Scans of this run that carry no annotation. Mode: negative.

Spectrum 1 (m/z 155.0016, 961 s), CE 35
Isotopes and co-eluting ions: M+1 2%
76.970 2
59.014 100

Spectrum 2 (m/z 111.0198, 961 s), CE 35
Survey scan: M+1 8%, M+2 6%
111.020 100
102.890 51
78.909 44
56.214 47
50.614 45

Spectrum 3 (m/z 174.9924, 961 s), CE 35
135.879 21
59.013 100
58.211 21
57.808 20
53.851 21

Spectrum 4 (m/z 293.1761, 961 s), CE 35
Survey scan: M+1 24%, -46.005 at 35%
236.105 32
221.154 100
220.146 59
96.969 23

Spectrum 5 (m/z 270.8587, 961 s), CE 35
154.909 84
153.869 68
95.063 86
71.911 67
69.093 67
59.013 100

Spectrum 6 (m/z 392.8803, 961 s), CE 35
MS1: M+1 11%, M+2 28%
294.310 23
165.136 23
156.990 33
59.052 22
59.013 100
58.927 25
57.081 19

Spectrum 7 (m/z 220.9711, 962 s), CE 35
200.178 46
165.029 51
150.005 57
149.986 52
149.980 58
59.013 100

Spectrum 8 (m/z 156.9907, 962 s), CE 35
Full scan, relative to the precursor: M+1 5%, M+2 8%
59.014 100

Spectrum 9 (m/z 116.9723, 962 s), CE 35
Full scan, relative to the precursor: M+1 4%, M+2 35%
73.029 45
59.013 100
52.971 42
52.042 43
50.051 36

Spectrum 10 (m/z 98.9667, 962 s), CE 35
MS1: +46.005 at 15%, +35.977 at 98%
88.776 25
82.702 22
80.519 27
66.433 26
60.993 100
59.013 41

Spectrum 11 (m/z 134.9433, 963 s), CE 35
132.830 60
99.925 65
90.867 60
71.072 59
65.014 80
59.013 100

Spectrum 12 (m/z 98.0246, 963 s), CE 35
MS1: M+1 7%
74.953 85
67.853 77
65.352 96
59.168 100
54.088 70

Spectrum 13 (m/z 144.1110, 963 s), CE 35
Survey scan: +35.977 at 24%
142.555 94
141.777 85
114.233 84
92.138 98
74.329 93
73.833 100
63.343 81
59.566 96
59.013 98
58.206 87
57.644 82
57.319 89

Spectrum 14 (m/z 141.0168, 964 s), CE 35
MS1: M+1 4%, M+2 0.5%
59.013 100

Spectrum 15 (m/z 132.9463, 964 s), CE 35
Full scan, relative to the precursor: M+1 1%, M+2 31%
129.807 19
129.028 19
109.449 19
101.334 17
92.708 17
67.458 17
59.013 100
51.270 17

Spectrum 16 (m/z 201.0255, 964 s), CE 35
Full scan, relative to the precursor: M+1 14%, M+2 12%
120.122 6
116.100 5
72.094 5
59.013 100

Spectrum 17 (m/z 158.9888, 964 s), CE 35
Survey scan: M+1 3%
61.018 6
60.017 4
59.013 100

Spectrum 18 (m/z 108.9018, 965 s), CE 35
86.889 85
82.536 83
72.906 80
70.724 86
63.436 100
58.346 90
58.245 77
57.421 96
51.278 89

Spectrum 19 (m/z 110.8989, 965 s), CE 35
102.361 88
66.446 100
52.148 88
51.493 97
51.456 86

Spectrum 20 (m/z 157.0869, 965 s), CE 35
59.014 100

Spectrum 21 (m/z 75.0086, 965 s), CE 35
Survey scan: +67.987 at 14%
75.008 100
60.802 38
51.822 37

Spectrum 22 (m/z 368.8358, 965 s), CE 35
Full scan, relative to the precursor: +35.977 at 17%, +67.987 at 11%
311.906 62
282.080 64
208.047 60
152.029 63
132.946 68
72.080 57
59.013 100

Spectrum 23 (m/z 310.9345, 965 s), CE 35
277.323 23
273.730 23
271.249 26
255.982 22
238.048 26
166.828 23
150.007 25
149.976 26
116.954 27
93.983 23
67.959 24
59.013 100
51.026 21

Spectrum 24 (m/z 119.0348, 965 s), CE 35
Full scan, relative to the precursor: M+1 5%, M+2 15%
59.014 100

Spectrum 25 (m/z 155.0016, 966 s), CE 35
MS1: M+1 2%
59.014 100

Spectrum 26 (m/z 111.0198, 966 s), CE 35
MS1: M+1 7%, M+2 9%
111.019 100
79.967 48
79.049 39
72.894 41

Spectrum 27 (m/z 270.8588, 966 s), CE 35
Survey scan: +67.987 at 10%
229.861 95
193.846 98
180.051 74
168.031 79
132.946 93
59.013 100

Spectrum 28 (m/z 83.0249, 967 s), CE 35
83.024 100
69.047 69

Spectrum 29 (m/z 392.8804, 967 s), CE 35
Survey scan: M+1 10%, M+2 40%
340.954 27
314.264 22
308.103 22
304.119 21
287.910 20
269.164 19
228.233 22
190.782 24
172.786 21
164.855 22
149.997 34
149.985 25
121.984 27
107.128 21
59.013 100
54.016 22

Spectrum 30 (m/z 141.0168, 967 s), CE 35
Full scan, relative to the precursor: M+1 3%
59.014 100

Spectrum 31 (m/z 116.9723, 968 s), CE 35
75.008 60
73.029 71
59.013 100
57.946 52

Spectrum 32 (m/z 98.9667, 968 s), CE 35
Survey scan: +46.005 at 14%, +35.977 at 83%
67.431 42
60.993 100
59.013 64
54.242 43
53.847 38

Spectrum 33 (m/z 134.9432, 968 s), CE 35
73.973 55
59.013 100

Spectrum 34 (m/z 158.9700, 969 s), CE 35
61.018 7
60.993 2
60.017 5
59.013 100

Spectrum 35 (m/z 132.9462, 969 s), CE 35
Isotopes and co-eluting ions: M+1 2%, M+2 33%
111.521 18
105.778 19
96.432 17
88.453 18
70.450 21
59.014 100
58.175 17
57.777 17
55.342 15

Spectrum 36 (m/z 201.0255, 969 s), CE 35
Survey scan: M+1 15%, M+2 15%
191.923 6
158.809 7
149.135 6
111.101 6
59.013 100

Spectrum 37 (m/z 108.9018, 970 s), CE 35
91.496 62
83.998 73
68.138 68
66.380 100
65.396 66
53.534 69
53.024 68

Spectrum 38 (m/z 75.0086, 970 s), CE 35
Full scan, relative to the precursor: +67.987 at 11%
75.008 100
67.289 71
65.656 57
61.348 65
61.306 63
58.863 66
56.858 63
56.202 61
54.222 63

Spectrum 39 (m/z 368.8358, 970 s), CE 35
200.258 77
187.856 78
132.945 90
59.013 100

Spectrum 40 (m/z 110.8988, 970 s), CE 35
106.170 84
101.372 85
100.538 100
99.757 92
93.842 82
90.345 100
58.395 92

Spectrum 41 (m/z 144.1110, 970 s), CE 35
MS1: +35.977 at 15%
135.462 100
125.867 100
122.823 88
81.310 100
75.777 79
66.386 87
63.955 95
53.184 86

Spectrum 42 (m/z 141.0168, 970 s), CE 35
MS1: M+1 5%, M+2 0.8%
59.014 100

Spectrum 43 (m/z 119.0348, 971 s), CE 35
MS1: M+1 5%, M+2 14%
59.014 100

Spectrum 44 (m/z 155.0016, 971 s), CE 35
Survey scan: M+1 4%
59.014 100

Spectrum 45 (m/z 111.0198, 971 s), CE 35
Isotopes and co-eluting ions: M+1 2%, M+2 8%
111.020 100
78.012 46
73.292 49
70.463 42
69.661 45
62.609 45

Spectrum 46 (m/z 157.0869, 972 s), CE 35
59.014 100

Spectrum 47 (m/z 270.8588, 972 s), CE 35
152.977 83
123.891 85
106.070 84
76.026 82
65.886 79
59.013 100
50.014 77

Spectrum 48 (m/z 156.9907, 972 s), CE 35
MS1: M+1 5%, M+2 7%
59.014 100

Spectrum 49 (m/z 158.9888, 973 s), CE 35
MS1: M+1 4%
61.900 2
61.018 4
60.017 4
59.014 100

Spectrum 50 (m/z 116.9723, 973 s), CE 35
76.668 38
73.029 53
72.092 37
59.013 100

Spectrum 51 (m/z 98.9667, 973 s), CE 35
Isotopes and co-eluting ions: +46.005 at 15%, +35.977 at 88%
93.813 25
89.693 23
63.468 23
60.993 100
59.013 26

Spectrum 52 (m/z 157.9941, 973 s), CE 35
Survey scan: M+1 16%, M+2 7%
60.017 30
59.014 100

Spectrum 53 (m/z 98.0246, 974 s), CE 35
98.024 100
90.707 85
88.202 75
78.221 71
75.015 67
69.182 80
61.344 73
60.993 82
60.783 69
58.422 96
57.670 76
51.452 79

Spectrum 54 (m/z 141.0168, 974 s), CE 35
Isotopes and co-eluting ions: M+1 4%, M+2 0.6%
59.014 100

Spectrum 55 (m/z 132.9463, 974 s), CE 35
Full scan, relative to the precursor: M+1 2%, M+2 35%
105.716 17
80.220 14
77.214 13
76.461 13
75.931 13
74.109 16
73.245 14
70.165 13
59.014 100
53.188 14
51.479 14

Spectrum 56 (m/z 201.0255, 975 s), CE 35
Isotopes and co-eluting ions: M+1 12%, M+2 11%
135.163 7
104.079 7
96.908 6
59.014 100

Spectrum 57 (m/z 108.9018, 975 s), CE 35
99.751 79
99.638 95
97.989 100
77.811 87
75.488 87
75.121 93
70.775 89
70.773 82
69.729 83
66.387 91
66.177 87
65.201 98
52.216 96
51.575 98

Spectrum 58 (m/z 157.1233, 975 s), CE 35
59.014 100

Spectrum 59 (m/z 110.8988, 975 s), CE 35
106.025 79
98.914 100
97.014 82
91.127 84
90.012 89
87.880 84
84.919 75
80.012 77
78.098 85
75.914 90
73.010 84
64.023 85
59.919 74
58.046 70
56.982 78
53.958 69
52.074 66

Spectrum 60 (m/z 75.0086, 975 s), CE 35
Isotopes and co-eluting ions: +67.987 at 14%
75.008 100
66.418 34
58.881 43

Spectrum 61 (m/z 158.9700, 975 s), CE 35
61.018 6
60.017 5
59.014 100

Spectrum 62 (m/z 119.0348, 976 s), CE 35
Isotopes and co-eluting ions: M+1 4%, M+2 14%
59.014 100

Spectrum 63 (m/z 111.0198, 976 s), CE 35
111.019 100
103.421 43
98.870 46
95.816 50
90.385 52
67.728 58
63.291 47
60.477 47
57.945 50
51.619 40
51.520 44

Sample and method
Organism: Vibrio cholerae
Acquired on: Thermo Fusion Orbitrap
Strain: N16961 background
Method: hilic neg
Material: bacterial cells
This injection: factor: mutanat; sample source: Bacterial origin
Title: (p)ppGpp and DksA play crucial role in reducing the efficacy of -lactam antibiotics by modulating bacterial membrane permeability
